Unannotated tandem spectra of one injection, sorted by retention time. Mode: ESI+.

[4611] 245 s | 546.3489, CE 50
top (70-100%): 70.0651 228.4160
mid (10-30%): 58.6542 110.3897 302.2531

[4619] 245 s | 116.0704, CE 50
top (70-100%): 70.0650
mid (10-30%): 116.0705

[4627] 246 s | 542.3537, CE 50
top (70-100%): 70.0650 228.4297
high (30-70%): 57.5406 148.6271 158.8946

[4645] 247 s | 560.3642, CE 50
top (70-100%): 70.0650
mid (10-30%): 86.0965 229.1547
low (0-10%): 449.3344

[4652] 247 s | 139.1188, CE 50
top (70-100%): 92.1103
mid (10-30%): 40.2174 69.9602 85.8043 125.6083

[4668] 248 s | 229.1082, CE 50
top (70-100%): 70.0650

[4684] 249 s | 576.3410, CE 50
top (70-100%): 70.0649 228.4282
high (30-70%): 228.3961
mid (10-30%): 167.6550 229.1544

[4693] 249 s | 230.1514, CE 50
top (70-100%): 70.0650
high (30-70%): 71.0682

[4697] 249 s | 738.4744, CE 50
top (70-100%): 213.1232
mid (10-30%): 116.0705 210.0675 475.8404

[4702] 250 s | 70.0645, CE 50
top (70-100%): 70.0650
low (0-10%): 41.0385 43.0541 68.0493

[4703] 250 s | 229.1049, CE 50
top (70-100%): 70.0649

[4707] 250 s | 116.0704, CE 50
top (70-100%): 70.0650
mid (10-30%): 116.0704

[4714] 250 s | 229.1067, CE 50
top (70-100%): 70.0650

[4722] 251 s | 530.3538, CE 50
top (70-100%): 70.0648 86.0965
high (30-70%): 229.1545 316.2862 353.2494 378.7127

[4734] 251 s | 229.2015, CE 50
top (70-100%): 70.0650

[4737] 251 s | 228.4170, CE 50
top (70-100%): 70.0650

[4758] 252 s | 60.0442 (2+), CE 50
top (70-100%): 60.0443
high (30-70%): 43.0177
low (0-10%): 42.0337

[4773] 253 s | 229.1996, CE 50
top (70-100%): 70.0650

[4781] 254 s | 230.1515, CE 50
top (70-100%): 70.0649
high (30-70%): 71.0682

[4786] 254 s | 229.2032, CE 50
top (70-100%): 70.0650

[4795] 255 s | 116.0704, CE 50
top (70-100%): 70.0650
mid (10-30%): 116.0704

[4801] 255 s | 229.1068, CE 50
top (70-100%): 70.0650

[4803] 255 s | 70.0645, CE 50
top (70-100%): 70.0650
low (0-10%): 41.0385 43.0541 68.0493

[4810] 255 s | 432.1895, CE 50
top (70-100%): 228.4050
high (30-70%): 70.0651 228.4369
mid (10-30%): 146.5084 165.6541 311.4318 334.3490
low (0-10%): 93.2597 166.3316 292.3958

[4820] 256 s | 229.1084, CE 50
top (70-100%): 70.0650

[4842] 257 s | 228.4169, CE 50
top (70-100%): 70.0650

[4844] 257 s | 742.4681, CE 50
top (70-100%): 228.4171
mid (10-30%): 87.4704 92.7283 94.8084 99.8287 228.8169 232.4335 237.3489

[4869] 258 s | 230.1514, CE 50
top (70-100%): 70.0650
high (30-70%): 71.0683

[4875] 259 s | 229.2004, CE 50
top (70-100%): 70.0650

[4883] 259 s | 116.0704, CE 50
top (70-100%): 70.0650
mid (10-30%): 116.0705

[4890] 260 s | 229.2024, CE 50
top (70-100%): 70.0650

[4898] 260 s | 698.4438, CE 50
top (70-100%): 228.3891 228.4371
mid (10-30%): 95.0363 99.7663 122.7615 228.3461 228.4923 254.1502 351.5797 543.6339

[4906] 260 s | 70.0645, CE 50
top (70-100%): 70.0650
low (0-10%): 41.0385 43.0542 68.0491

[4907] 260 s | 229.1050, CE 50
top (70-100%): 70.0650

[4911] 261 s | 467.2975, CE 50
top (70-100%): 228.4105
mid (10-30%): 228.4426
low (0-10%): 73.6400 74.0714 86.3929 94.9125 104.7019 110.0706 139.5581 284.6176

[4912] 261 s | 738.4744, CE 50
top (70-100%): 213.1231
high (30-70%): 192.1476 247.9828 294.2184

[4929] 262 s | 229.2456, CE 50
top (70-100%): 70.0650

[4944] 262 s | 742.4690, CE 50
top (70-100%): 228.4153
high (30-70%): 274.9828 372.4009

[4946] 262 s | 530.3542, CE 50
top (70-100%): 228.4177
high (30-70%): 70.0651
mid (10-30%): 72.0809 236.1300
low (0-10%): 60.3609 366.4883

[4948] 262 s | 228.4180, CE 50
top (70-100%): 70.0650

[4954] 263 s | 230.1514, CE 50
top (70-100%): 70.0650
high (30-70%): 71.0683

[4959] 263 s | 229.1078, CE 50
top (70-100%): 70.0650

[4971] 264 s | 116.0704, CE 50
top (70-100%): 70.0650
mid (10-30%): 116.0704

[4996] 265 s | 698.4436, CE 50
top (70-100%): 127.0866 155.0812
high (30-70%): 228.4287
mid (10-30%): 74.3856 84.9450 169.3142 178.2825 193.4434 228.4033

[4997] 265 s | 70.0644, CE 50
top (70-100%): 70.0650
low (0-10%): 41.0384 43.0541 68.0493

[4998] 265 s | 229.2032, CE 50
top (70-100%): 70.0650

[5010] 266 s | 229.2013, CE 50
top (70-100%): 70.0650

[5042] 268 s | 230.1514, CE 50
top (70-100%): 70.0650
high (30-70%): 71.0683

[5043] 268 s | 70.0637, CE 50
top (70-100%): 70.0650
low (0-10%): 43.0541 68.0494

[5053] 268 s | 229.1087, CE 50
top (70-100%): 70.0650

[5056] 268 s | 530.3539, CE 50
top (70-100%): 228.4102
high (30-70%): 70.0651
mid (10-30%): 61.0481 72.4677 86.0963 106.6270 131.5381 228.3555 228.4586

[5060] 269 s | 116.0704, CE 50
top (70-100%): 70.0650
mid (10-30%): 116.0705

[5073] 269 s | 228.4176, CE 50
top (70-100%): 70.0650

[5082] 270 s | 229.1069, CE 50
top (70-100%): 70.0650

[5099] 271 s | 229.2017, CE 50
top (70-100%): 70.0650

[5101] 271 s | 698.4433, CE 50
top (70-100%): 127.0864 155.0813
high (30-70%): 226.8222 241.9993 255.0974

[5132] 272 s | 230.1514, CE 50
top (70-100%): 70.0650
high (30-70%): 71.0683

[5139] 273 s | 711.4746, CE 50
top (70-100%): 228.4174
high (30-70%): 127.0867 155.0817
mid (10-30%): 254.1530

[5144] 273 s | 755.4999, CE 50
top (70-100%): 228.4299
high (30-70%): 228.3974
mid (10-30%): 433.4430
low (0-10%): 97.6550 104.8152

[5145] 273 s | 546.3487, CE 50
top (70-100%): 70.0650
high (30-70%): 228.3903 228.4377
mid (10-30%): 62.3472 90.1895 90.3469 98.2481 116.0708 142.7402 228.4898 228.5735 464.5851 498.5498

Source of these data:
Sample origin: Escherichia coli
Instrument: Thermo Orbitrap Exploris 240
Strain: clinical isolate
Material: culture supernatant
Time: 4 h
Treatment: untreated growth control
Data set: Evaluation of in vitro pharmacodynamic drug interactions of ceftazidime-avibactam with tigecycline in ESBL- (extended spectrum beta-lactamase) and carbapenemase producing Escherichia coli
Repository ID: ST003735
